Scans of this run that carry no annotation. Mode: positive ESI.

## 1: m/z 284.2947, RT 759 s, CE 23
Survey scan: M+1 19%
m/z 284.2944 <1000>.

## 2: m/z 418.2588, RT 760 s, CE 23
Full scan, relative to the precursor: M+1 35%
m/z 51.0471 <350> 53.0203 <336> 104.9326 <372> 110.1440 <405> 141.8735 <387> 166.2107 <375> 228.9635 <1000> 260.0956 <394> 294.2849 <373> 384.1025 <356>.

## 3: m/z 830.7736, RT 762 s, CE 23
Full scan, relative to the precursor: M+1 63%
m/z 102.1279 <1000> 228.9584 <680> 228.9716 <829> 301.1110 <508> 386.3574 <524> 397.6660 <496> 425.0451 <524> 474.5081 <589> 475.2228 <609> 624.7159 <615>.

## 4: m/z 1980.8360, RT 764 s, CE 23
m/z 307.2605 <86> 675.6035 <1000> 676.6068 <484>.

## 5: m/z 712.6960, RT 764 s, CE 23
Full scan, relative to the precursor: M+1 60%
m/z 120.0839 <502> 132.1716 <501> 149.1699 <474> 187.1191 <442> 202.0893 <1000> 220.9505 <442> 228.9684 <967> 229.8190 <560> 465.1394 <513>.

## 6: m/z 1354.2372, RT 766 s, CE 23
m/z 228.9697 <41> 333.2759 <108> 334.2798 <35> 675.6027 <97> 676.6057 <94> 701.6198 <1000> 702.6229 <984>.

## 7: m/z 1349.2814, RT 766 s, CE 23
m/z 202.0893 <64> 228.9704 <74> 241.1100 <31> 243.2118 <35> 259.2429 <33> 261.8373 <33> 369.3513 <1000> 460.8752 <39>.

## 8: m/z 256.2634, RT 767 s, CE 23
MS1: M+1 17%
m/z 256.2632 <1000>.

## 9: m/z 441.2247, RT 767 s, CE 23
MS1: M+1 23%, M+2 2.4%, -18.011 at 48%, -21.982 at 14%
m/z 153.8213 <5> 228.9675 <9> 441.2244 <1000>.

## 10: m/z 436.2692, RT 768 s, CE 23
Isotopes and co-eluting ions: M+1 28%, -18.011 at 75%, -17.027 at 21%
m/z 58.5417 <996> 59.3931 <933> 61.6568 <854> 70.3697 <816> 80.2533 <907> 84.9780 <757> 98.4926 <786> 100.2443 <817> 107.1838 <1000> 115.6992 <842> 150.4268 <832> 294.6725 <841> 333.5155 <891> 358.0839 <896>.

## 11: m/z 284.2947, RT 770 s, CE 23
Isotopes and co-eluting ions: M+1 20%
m/z 284.2945 <1000>.

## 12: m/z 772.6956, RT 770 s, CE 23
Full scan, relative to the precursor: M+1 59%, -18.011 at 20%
m/z 102.0286 <144> 184.0735 <378> 221.0844 <236> 252.0054 <161> 259.2774 <170> 291.9289 <188> 310.9452 <176> 369.3517 <1000> 601.1725 <161>.

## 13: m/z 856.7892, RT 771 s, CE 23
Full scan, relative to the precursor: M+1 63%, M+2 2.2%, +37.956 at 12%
m/z 102.1277 <1000> 116.9149 <94> 134.1581 <91> 157.9022 <109> 220.2061 <113> 246.9660 <93> 454.4375 <97> 612.2297 <96> 624.3025 <127> 769.4720 <175>.

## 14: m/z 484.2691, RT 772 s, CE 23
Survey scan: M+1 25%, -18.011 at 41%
m/z 107.9670 <64> 133.0863 <63> 184.1235 <40> 228.9634 <57> 229.2161 <37> 399.1753 <78> 469.9067 <38> 484.2745 <1000>.

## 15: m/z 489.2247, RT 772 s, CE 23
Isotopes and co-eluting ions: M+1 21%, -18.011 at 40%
m/z 63.9596 <7> 170.9307 <8> 202.0894 <12> 321.7371 <10> 377.1881 <19> 433.2507 <21> 453.2491 <8> 489.2253 <1000>.

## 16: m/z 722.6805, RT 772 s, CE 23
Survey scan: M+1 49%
m/z 77.9442 <176> 132.8751 <182> 162.8550 <162> 194.9355 <260> 200.8928 <258> 202.0779 <1000> 228.9696 <300> 376.4408 <202> 412.0154 <189> 508.0593 <219> 663.4599 <236>.

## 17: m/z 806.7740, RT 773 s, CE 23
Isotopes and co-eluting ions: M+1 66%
m/z 102.1280 <502> 105.8911 <205> 134.8964 <223> 147.9467 <224> 184.0734 <331> 202.0783 <1000> 228.9717 <431> 480.6639 <217> 602.6097 <206> 604.0163 <179> 625.6561 <223> 675.3853 <206> 679.9427 <233> 723.0015 <197> 739.0770 <216> 788.6934 <203>.

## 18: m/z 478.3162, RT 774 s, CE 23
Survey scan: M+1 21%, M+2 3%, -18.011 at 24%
m/z 115.1221 <165> 116.8445 <204> 130.8645 <154> 188.1699 <174> 202.0776 <1000> 228.9639 <191> 377.2617 <182>.

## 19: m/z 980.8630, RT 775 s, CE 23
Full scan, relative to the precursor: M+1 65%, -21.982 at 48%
m/z 102.1277 <1000> 138.1049 <61> 145.9947 <49> 152.9760 <59> 161.9193 <51> 200.0762 <52> 221.0846 <144> 223.0642 <65> 228.9671 <163> 239.0951 <64> 281.0514 <102> 295.1897 <47> 299.0623 <158> 355.0691 <332> 356.0699 <65> 359.0294 <87> 371.1032 <82> 429.0883 <158> 633.5834 <71> 659.5949 <135> 661.6092 <60> 679.5616 <89>.

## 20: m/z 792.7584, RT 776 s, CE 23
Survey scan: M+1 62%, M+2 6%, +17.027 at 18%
m/z 91.0686 <325> 194.9148 <354> 203.9236 <309> 228.9686 <591> 259.0972 <321> 269.1949 <403> 493.3877 <1000> 550.9316 <353> 603.5330 <523>.

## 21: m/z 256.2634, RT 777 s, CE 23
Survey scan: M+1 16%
m/z 256.2631 <1000>.

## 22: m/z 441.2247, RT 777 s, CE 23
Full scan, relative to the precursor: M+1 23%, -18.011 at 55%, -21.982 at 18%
m/z 219.0431 <5> 441.2244 <1000>.

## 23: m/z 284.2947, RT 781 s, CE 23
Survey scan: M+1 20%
m/z 284.2944 <1000>.

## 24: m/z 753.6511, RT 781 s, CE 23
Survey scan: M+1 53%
m/z 385.3077 <112> 753.6505 <1000>.

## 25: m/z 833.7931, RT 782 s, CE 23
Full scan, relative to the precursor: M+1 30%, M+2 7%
m/z 101.1237 <96> 102.1277 <795> 168.8627 <92> 202.0895 <165> 221.0846 <250> 226.0870 <110> 228.9671 <321> 239.0952 <154> 281.0515 <170> 299.0621 <346> 338.3577 <95> 347.9955 <111> 355.0695 <1000> 356.0694 <548> 357.0668 <156> 747.4926 <173>.

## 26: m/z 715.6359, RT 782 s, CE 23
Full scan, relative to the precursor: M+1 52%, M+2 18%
m/z 96.9618 <13> 167.0038 <12> 263.0380 <14> 284.7883 <13> 347.2919 <188> 384.9450 <14> 407.4258 <12> 408.7514 <13> 513.0206 <13> 715.6349 <1000>.

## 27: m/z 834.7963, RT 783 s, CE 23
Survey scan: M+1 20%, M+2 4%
m/z 102.1278 <775> 144.0102 <268> 161.8587 <285> 202.0893 <441> 217.1568 <251> 221.0851 <477> 228.9666 <608> 239.0939 <362> 239.1644 <264> 299.0624 <724> 301.0597 <315> 355.0704 <931> 356.0706 <647> 357.0677 <575> 539.2979 <282> 612.9466 <273> 747.4897 <1000>.

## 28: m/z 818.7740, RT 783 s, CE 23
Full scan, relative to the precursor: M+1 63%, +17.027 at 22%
m/z 88.1122 <1000> 124.9890 <406> 135.0726 <490> 142.0125 <404> 202.0894 <760> 222.8707 <495> 250.1804 <427> 274.3372 <482> 320.2873 <432> 454.2559 <512> 485.9773 <463> 747.0205 <437>.

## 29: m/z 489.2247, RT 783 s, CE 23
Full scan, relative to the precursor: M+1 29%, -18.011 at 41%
m/z 57.9292 <7> 72.0886 <6> 97.9602 <7> 104.0994 <6> 118.8607 <7> 139.0555 <7> 228.9627 <16> 350.2935 <7> 377.1884 <23> 433.2505 <28> 489.2251 <1000>.

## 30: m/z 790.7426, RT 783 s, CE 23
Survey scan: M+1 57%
m/z 90.0977 <116> 101.1285 <94> 190.0069 <103> 195.1651 <99> 198.0357 <117> 202.0893 <192> 228.9706 <190> 329.9829 <92> 447.3796 <101> 450.9557 <92> 491.3720 <178> 518.0599 <96> 601.5151 <115> 605.5496 <1000> 606.5529 <189>.

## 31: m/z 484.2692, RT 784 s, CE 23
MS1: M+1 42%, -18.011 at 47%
m/z 77.9349 <53> 89.0597 <49> 107.9668 <99> 133.0862 <46> 190.0139 <34> 320.3263 <38> 352.6612 <50> 399.1786 <125> 439.9838 <35> 467.3586 <89> 484.2745 <1000>.

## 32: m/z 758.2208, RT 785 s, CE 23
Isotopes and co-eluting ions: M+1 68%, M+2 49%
m/z 149.0453 <180> 167.0556 <100> 184.0734 <221> 221.0842 <304> 225.0428 <112> 228.9607 <54> 229.8907 <52> 239.0950 <219> 281.0511 <496> 295.1031 <121> 299.0613 <1000> 341.0187 <145> 355.0697 <449> 359.0288 <420> 415.0372 <341> 416.0410 <50> 429.0888 <768> 503.1073 <536> 527.8795 <50> 624.3232 <53> 758.2203 <67>.

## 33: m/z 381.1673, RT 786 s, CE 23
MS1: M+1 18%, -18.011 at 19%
m/z 51.0092 <6> 381.1672 <1000>.

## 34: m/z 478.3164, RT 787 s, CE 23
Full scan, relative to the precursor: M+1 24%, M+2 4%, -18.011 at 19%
m/z 52.6306 <810> 58.3720 <761> 67.9266 <809> 81.6395 <796> 192.5681 <758> 260.5179 <636> 302.9769 <705> 415.1439 <1000>.

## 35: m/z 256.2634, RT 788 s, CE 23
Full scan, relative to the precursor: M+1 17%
m/z 256.2633 <1000>.

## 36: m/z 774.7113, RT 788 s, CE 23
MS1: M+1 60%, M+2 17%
m/z 88.8772 <218> 117.1160 <224> 178.0751 <204> 184.0741 <594> 202.0780 <1000> 228.9694 <316> 369.3517 <434> 396.6523 <221> 633.0419 <213> 674.0092 <279> 677.7170 <243>.

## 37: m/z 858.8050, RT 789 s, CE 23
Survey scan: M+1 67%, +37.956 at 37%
m/z 102.1278 <1000> 202.0780 <535> 228.9675 <220> 304.9965 <110> 319.9265 <94> 372.8017 <86> 550.7777 <90> 624.2869 <109>.

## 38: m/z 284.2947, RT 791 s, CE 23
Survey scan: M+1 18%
m/z 284.2945 <1000>.

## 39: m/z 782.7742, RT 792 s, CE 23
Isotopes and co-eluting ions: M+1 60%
m/z 83.0154 <256> 83.0326 <206> 87.8978 <207> 102.1278 <1000> 119.0565 <211> 184.0738 <389> 202.0894 <431> 212.9374 <189> 228.9605 <380> 228.9720 <336> 230.7569 <204> 448.7900 <255>.

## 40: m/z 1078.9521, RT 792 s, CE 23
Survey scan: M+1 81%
m/z 192.8459 <573> 228.9622 <1000> 237.0820 <562> 299.6953 <514> 355.4185 <512> 360.6978 <549> 414.7551 <596> 663.7448 <556>.

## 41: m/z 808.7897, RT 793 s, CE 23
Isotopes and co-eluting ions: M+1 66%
m/z 102.1275 <1000> 184.0734 <503> 202.0894 <361> 211.1271 <201> 399.3317 <202>.

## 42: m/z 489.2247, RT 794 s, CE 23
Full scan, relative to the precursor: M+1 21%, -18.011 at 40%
m/z 121.8336 <6> 205.0946 <7> 228.9557 <9> 228.9700 <11> 242.2438 <8> 304.8636 <7> 353.8697 <7> 377.1888 <15> 433.2511 <23> 489.2253 <1000>.

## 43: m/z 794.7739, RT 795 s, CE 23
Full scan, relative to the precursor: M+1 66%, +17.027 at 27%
m/z 88.9299 <558> 184.0738 <649> 185.9794 <551> 228.9576 <630> 228.9702 <1000> 449.8991 <569> 496.5276 <633>.

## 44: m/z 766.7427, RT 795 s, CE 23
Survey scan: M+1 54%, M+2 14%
m/z 102.1279 <1000> 103.1307 <295> 128.1505 <318> 136.0176 <278> 184.0725 <350> 202.0892 <545> 318.1645 <279> 505.0349 <295> 577.5176 <406> 608.3076 <323> 728.0269 <336>.

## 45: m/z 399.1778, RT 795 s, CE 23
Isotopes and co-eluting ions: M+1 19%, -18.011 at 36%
m/z 116.1071 <12> 134.1175 <14> 380.3529 <9> 381.3549 <6> 399.1776 <1000>.

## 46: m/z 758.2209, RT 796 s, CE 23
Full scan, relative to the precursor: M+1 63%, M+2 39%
m/z 105.0668 <53> 133.8363 <53> 147.1873 <57> 149.0452 <131> 167.0556 <58> 184.0735 <203> 202.0893 <88> 221.0848 <206> 225.0440 <51> 228.9700 <76> 239.0951 <157> 281.0506 <479> 299.0615 <1000> 341.0184 <182> 355.0700 <538> 359.0287 <310> 415.0366 <484> 429.0882 <692> 503.1067 <734> 563.3517 <60> 703.1018 <51> 758.2183 <85>.

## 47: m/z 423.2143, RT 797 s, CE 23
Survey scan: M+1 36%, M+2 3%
m/z 89.0596 <11> 98.0806 <9> 146.8283 <8> 158.8760 <9> 178.8016 <8> 193.0856 <9> 200.2193 <9> 228.9635 <19> 423.2139 <1000>.

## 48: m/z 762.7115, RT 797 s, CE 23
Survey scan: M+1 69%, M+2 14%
m/z 82.9046 <401> 100.1120 <402> 177.1114 <365> 184.0738 <1000> 228.9700 <484> 589.3324 <354> 643.2428 <378>.

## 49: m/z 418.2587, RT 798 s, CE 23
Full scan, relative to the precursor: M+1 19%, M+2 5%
m/z 66.8875 <998> 89.8907 <938> 93.9315 <790> 144.8726 <1000> 221.1848 <884>.

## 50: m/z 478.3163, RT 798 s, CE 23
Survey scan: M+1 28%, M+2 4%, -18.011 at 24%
m/z 51.4985 <356> 54.3656 <332> 65.1811 <327> 80.1622 <318> 83.8709 <375> 85.1645 <359> 87.6472 <363> 161.4455 <313> 228.9659 <1000> 373.7151 <336>.

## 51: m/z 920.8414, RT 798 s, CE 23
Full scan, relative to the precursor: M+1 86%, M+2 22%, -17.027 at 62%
m/z 161.1328 <102> 179.1568 <48> 182.9117 <48> 215.1796 <62> 243.2095 <51> 258.9850 <53> 274.7622 <58> 279.9651 <53> 293.8453 <57> 367.3362 <101> 584.5789 <50> 605.5518 <61> 619.5650 <66> 621.5590 <1000> 623.5766 <104> 647.5887 <93> 649.5932 <383> 664.2841 <55> 889.4260 <52>.

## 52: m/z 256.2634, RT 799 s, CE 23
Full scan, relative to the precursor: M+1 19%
m/z 256.2631 <1000>.

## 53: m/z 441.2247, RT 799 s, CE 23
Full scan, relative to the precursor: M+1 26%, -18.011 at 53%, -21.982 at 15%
m/z 228.9662 <8> 441.2244 <1000>.

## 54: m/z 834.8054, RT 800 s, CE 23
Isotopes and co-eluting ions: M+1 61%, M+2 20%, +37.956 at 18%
m/z 102.1277 <986> 103.0040 <208> 228.9613 <275> 239.0948 <273> 281.0507 <229> 299.0625 <526> 355.0696 <1000> 356.0691 <416> 357.0675 <441> 470.0233 <205> 747.4923 <720>.

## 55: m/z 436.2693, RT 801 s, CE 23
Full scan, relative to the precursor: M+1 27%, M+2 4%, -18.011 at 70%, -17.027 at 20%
m/z 149.1741 <350> 228.9630 <1000> 240.7688 <360> 298.9957 <402> 377.3243 <352> 388.9697 <350>.

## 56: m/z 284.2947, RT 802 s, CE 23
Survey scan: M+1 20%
m/z 284.2945 <1000>.

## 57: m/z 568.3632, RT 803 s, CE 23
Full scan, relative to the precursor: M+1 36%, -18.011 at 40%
m/z 66.0326 <190> 79.8871 <152> 114.0993 <188> 121.0316 <183> 132.9921 <162> 167.8373 <200> 202.0777 <1000> 267.9087 <183> 296.8972 <227> 404.9957 <198> 440.8323 <183> 483.2687 <807>.

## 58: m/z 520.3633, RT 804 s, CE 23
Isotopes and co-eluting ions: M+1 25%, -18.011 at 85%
m/z 91.9902 <167> 103.0269 <156> 202.0781 <1000> 390.1220 <196>.

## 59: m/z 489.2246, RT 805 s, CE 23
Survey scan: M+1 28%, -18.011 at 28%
m/z 101.9705 <6> 186.9398 <7> 202.0780 <45> 214.9636 <7> 228.9603 <8> 228.9716 <10> 243.1228 <7> 377.1873 <13> 433.2516 <18> 448.5049 <7> 489.2256 <1000>.

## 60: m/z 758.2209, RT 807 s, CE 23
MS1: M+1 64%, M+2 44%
m/z 99.0139 <49> 149.0450 <109> 167.0557 <85> 184.0736 <216> 221.0843 <276> 225.0431 <80> 228.9633 <154> 239.0953 <147> 281.0509 <512> 295.1031 <133> 299.0616 <1000> 299.0817 <71> 341.0191 <136> 345.8687 <48> 355.0698 <460> 359.0278 <460> 369.1222 <71> 415.0361 <545> 429.0884 <719> 503.1071 <685>.

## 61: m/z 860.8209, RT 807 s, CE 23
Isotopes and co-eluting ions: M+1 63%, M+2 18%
m/z 102.1277 <1000> 214.1863 <53> 254.0132 <52> 285.2429 <51> 395.4455 <56>.

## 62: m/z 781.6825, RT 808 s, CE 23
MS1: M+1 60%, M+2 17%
m/z 413.3389 <108> 781.6820 <1000>.

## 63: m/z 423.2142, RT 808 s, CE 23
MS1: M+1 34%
m/z 133.0859 <8> 423.2140 <1000>.

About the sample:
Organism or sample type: Homo sapiens
MS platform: Thermo Orbitrap Exploris 240
Study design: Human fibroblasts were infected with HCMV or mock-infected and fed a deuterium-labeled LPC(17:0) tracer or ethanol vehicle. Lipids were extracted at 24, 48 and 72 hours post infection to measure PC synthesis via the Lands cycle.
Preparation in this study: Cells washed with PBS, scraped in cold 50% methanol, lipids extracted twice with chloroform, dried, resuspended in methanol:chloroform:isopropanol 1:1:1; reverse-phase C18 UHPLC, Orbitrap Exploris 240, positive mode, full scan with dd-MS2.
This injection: time: 48 hours post infection; material: cultured fibroblast cells; strain: HFF-hTERT fibroblasts; treatment: HCMV infection (TB40/E-GFP)
Dataset: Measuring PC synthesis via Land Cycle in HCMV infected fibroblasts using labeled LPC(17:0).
